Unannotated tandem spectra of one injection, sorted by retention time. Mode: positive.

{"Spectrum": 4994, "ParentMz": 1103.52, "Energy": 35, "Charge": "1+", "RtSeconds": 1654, "m_z": [485.31, 486.39, 487.18, 648.21, 665.23, 666.19, 666.96, 893.57, 972.52, 1044.48, 1057.52, 1064.21, 1084.56, 1085.57], "y": [333, 602, 532, 308, 658, 1000, 402, 491, 296, 406, 434, 301, 350, 852]}

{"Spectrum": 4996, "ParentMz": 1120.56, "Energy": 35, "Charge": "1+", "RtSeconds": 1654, "m_z": [464.10, 491.51, 802.58, 811.14, 875.85, 923.02, 947.98, 974.50, 978.83, 982.55, 993.78, 996.93, 1020.27, 1021.24], "y": [88, 90, 102, 184, 111, 138, 251, 30, 1000, 358, 559, 145, 868, 110]}

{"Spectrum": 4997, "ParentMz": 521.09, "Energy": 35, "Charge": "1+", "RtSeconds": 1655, "m_z": [345.05], "y": [1000]}

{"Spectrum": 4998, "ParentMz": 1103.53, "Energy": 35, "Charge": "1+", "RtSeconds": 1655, "m_z": [486.45, 514.58, 608.08, 647.70, 648.48, 666.02, 666.83, 667.47, 932.57, 1057.76, 1058.55, 1076.39, 1084.74, 1085.68], "y": [489, 305, 380, 311, 241, 1000, 281, 637, 243, 971, 277, 369, 654, 848]}

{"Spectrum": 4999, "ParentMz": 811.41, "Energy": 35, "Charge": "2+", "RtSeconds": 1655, "m_z": [666.47, 680.25, 681.00, 722.98, 727.82, 736.90, 737.89, 788.49, 794.06, 1066.50, 1164.68, 1165.52, 1166.49, 1222.53], "y": [99, 441, 130, 147, 34, 1000, 49, 171, 73, 59, 81, 129, 43, 59]}

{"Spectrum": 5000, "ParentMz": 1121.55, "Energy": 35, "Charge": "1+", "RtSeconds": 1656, "m_z": [664.08, 766.09, 767.02, 778.91, 790.14, 877.31, 877.98, 889.92, 970.41, 990.08, 994.88, 1068.57, 1076.35, 1077.45], "y": [176, 69, 73, 60, 134, 39, 69, 248, 38, 1000, 166, 225, 520, 32]}

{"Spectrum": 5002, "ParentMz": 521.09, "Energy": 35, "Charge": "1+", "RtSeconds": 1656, "m_z": [345.11], "y": [1000]}

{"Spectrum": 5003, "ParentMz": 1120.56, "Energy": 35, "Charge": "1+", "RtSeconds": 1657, "m_z": [583.98, 699.27, 757.52, 797.36, 903.26, 940.43, 959.84, 988.19, 990.21, 1055.89, 1080.03], "y": [50, 141, 89, 229, 46, 144, 78, 113, 70, 365, 1000]}

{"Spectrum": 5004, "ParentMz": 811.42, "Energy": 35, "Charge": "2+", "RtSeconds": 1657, "m_z": [666.19, 666.92, 680.38, 722.75, 723.42, 736.81, 737.56, 788.49, 793.63, 1066.50, 1164.65, 1165.57, 1166.71, 1222.57], "y": [120, 44, 742, 122, 64, 1000, 378, 282, 106, 81, 118, 167, 61, 76]}

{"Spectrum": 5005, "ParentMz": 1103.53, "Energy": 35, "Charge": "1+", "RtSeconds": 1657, "m_z": [608.39, 647.28, 648.26, 665.20, 666.40, 667.31, 893.42, 971.21, 980.04, 1008.10, 1044.72, 1076.49, 1084.55, 1085.56], "y": [173, 278, 237, 307, 1000, 212, 235, 256, 159, 176, 171, 194, 254, 272]}

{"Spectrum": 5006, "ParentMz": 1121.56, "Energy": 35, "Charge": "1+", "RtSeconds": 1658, "m_z": [554.14, 738.59, 765.85, 785.21, 788.17, 793.54, 878.05, 879.11, 890.00, 933.58, 989.93, 1048.68, 1059.90, 1068.04], "y": [120, 52, 89, 125, 65, 117, 169, 71, 81, 48, 1000, 191, 196, 63]}

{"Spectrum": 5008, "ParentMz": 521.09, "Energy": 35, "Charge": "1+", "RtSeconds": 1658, "m_z": [345.09], "y": [1000]}

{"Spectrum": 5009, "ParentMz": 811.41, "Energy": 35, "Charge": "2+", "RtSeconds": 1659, "m_z": [666.38, 680.16, 680.99, 722.95, 736.74, 737.55, 788.46, 793.60, 1065.47, 1066.54, 1164.48, 1165.48, 1166.51, 1222.56], "y": [198, 545, 219, 171, 1000, 318, 202, 71, 44, 76, 90, 226, 49, 68]}

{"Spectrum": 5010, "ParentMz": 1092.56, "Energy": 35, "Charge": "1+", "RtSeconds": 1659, "m_z": [908.11, 915.95, 987.10, 1062.88], "y": [87, 226, 1000, 377]}

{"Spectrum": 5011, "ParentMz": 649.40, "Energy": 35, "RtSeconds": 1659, "m_z": [360.19, 361.66, 474.04, 475.30, 476.72, 519.99, 560.81, 561.51, 612.97, 623.61, 624.42, 631.22, 633.82, 634.98], "y": [129, 94, 70, 88, 158, 74, 223, 167, 90, 91, 91, 135, 1000, 99]}

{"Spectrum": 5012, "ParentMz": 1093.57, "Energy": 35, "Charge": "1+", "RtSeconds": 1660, "m_z": [690.98, 704.76, 822.39, 829.90, 877.80, 916.11, 917.64, 971.42, 975.04, 988.76, 1028.94, 1037.86, 1061.45, 1062.71], "y": [114, 317, 170, 132, 872, 151, 692, 1000, 563, 150, 267, 415, 214, 219]}

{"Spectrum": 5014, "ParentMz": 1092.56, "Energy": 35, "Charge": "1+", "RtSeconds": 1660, "m_z": [517.43, 628.07, 728.04, 897.11, 971.11], "y": [119, 186, 338, 119, 1000]}

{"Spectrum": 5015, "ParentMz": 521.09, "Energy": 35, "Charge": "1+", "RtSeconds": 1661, "m_z": [345.08, 359.13], "y": [1000, 47]}

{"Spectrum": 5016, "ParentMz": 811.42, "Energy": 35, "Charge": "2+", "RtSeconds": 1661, "m_z": [666.34, 680.38, 722.73, 728.01, 736.78, 737.43, 788.28, 789.02, 793.37, 794.01, 1066.44, 1164.66, 1165.52, 1222.53], "y": [204, 651, 92, 82, 1000, 336, 131, 77, 57, 72, 67, 118, 158, 89]}

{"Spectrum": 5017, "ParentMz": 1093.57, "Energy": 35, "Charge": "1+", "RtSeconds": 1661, "m_z": [549.30, 815.97, 818.46, 894.73, 917.85, 924.09, 945.20, 964.48, 971.44, 1012.51, 1028.45, 1054.53, 1071.75, 1078.75], "y": [293, 264, 135, 210, 179, 282, 479, 149, 287, 141, 147, 1000, 385, 157]}

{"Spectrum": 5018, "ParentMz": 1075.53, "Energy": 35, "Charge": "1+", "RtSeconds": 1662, "m_z": [670.55, 714.06, 881.29, 913.31, 954.03, 963.03, 970.91, 977.81, 1020.52, 1036.59, 1043.65], "y": [381, 119, 269, 237, 166, 154, 1000, 305, 938, 422, 210]}

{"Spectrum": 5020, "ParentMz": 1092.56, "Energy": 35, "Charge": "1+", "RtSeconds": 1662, "m_z": [345.32, 750.44, 770.38, 800.49, 930.39, 984.28, 994.75, 1042.53, 1074.70], "y": [139, 1000, 699, 575, 506, 635, 806, 89, 98]}

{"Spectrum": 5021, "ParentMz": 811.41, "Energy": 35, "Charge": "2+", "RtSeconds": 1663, "m_z": [666.53, 680.20, 680.94, 722.63, 723.50, 736.69, 737.44, 788.25, 788.95, 793.70, 1066.51, 1164.55, 1165.55, 1222.51], "y": [131, 557, 128, 144, 52, 1000, 252, 163, 55, 112, 78, 92, 173, 73]}

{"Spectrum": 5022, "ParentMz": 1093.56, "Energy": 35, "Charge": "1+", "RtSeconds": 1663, "m_z": [550.39, 578.70, 878.48, 918.22, 956.14, 957.07, 971.42, 973.78, 1029.18, 1038.91, 1054.68, 1055.56, 1062.30, 1066.36], "y": [81, 200, 800, 182, 447, 120, 1000, 529, 309, 93, 978, 378, 120, 165]}

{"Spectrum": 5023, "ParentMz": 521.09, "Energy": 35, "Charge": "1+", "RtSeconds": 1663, "m_z": [345.03, 359.09], "y": [1000, 116]}

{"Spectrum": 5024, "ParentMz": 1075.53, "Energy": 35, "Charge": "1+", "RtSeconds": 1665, "m_z": [530.84, 835.29, 855.02, 900.39], "y": [910, 924, 1000, 349]}

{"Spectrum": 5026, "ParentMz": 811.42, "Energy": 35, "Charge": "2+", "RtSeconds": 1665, "m_z": [666.14, 680.19, 680.81, 722.79, 736.72, 737.46, 788.48, 793.64, 1065.54, 1066.44, 1164.48, 1165.47, 1221.82, 1222.55], "y": [154, 495, 139, 155, 1000, 316, 160, 95, 49, 65, 93, 175, 47, 68]}

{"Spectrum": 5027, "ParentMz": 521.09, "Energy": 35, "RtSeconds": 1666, "m_z": [345.09, 359.06], "y": [1000, 119]}

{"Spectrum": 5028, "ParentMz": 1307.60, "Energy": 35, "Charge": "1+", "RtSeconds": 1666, "m_z": [801.94, 803.19, 967.99, 1120.39, 1281.79], "y": [40, 68, 543, 1000, 112]}

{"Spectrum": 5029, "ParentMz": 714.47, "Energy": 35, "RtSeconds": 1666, "m_z": [360.12, 396.84, 606.22, 643.55, 654.16, 678.97, 684.01, 690.87, 691.68, 695.52, 697.22, 698.91, 699.87, 704.25], "y": [48, 50, 85, 227, 101, 87, 163, 149, 78, 135, 1000, 107, 51, 163]}

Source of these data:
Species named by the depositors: Spinacia oleracea
Mass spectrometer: LTQ-FT (Thermo Fisher Scientific)
Run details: organism: Spinacia oleracea; cultivar: Nihon; tissue: leaf
Project: Comparison of leaf metabolites among spinach varieties
